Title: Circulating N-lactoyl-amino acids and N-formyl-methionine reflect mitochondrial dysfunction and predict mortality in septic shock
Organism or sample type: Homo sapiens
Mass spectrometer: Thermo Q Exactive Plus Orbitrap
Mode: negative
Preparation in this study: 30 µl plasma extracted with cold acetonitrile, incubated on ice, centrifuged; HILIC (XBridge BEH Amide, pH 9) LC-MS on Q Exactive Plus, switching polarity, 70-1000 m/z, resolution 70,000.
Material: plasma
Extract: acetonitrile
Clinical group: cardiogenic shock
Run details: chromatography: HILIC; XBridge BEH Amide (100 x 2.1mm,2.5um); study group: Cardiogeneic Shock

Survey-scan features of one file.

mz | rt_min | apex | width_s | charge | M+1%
200.986 | 4.86 | 5.3e4 | 14 | - | -
376.141 | 4.86 | 5.0e4 | 5 | - | -
221.952 | 4.86 | 5.0e4 | 15 | - | -
329.029 | 4.88 | 8.5e5 | 7 | - | -
98.025 | 4.88 | 6.6e5 | 18 | 1 | 4
451.103 | 4.88 | 6.2e5 | 5 | - | -
74.025 | 4.88 | 4.9e5 | 6 | - | -
473.085 | 4.88 | 3.7e5 | 5 | - | -
210.089 | 4.88 | 3.6e5 | 6 | - | -
227.961 | 4.88 | 3.4e5 | 6 | - | -
220.065 | 4.88 | 3.4e5 | 6 | - | -
198.075 | 4.88 | 2.0e5 | 7 | - | -
134.028 | 4.88 | 1.8e5 | 8 | - | -
333.057 | 4.88 | 1.6e5 | 6 | - | -
84.046 | 4.88 | 1.3e5 | 8 | - | -
117.069 | 4.88 | 1.1e5 | 6 | - | -
245.971 | 4.88 | 9.9e4 | 5 | - | -
178.037 | 4.88 | 9.7e4 | 7 | - | -
199.170 | 4.88 | 8.0e4 | 50 | - | -
218.104 | 4.88 | 7.4e4 | 6 | - | -
381.067 | 4.88 | 7.4e4 | 6 | - | -
190.072 | 4.88 | 7.2e4 | 9 | - | -
364.094 | 4.88 | 6.8e4 | 13 | - | -
291.109 | 4.88 | 6.5e4 | 5 | - | -
226.083 | 4.88 | 4.9e4 | 6 | - | -
336.099 | 4.88 | 4.2e4 | 19 | - | -
249.022 | 4.90 | 8.3e5 | 5 | - | -
136.892 | 4.90 | 4.8e5 | 8 | - | -
174.077 | 4.90 | 4.3e5 | 6 | - | -
281.068 | 4.90 | 4.2e5 | 6 | - | -
181.966 | 4.90 | 3.7e5 | 7 | - | -
156.053 | 4.90 | 3.4e5 | 11 | - | -
359.099 | 4.90 | 3.3e5 | 6 | - | -
192.030 | 4.90 | 2.4e5 | 8 | - | -
275.032 | 4.90 | 2.4e5 | 6 | - | -
307.047 | 4.90 | 2.3e5 | 6 | - | -
476.025 | 4.90 | 2.2e5 | 5 | - | -
104.036 | 4.90 | 2.1e5 | 7 | - | -
210.038 | 4.90 | 1.9e5 | 8 | - | -
273.000 | 4.90 | 1.6e5 | 6 | - | -
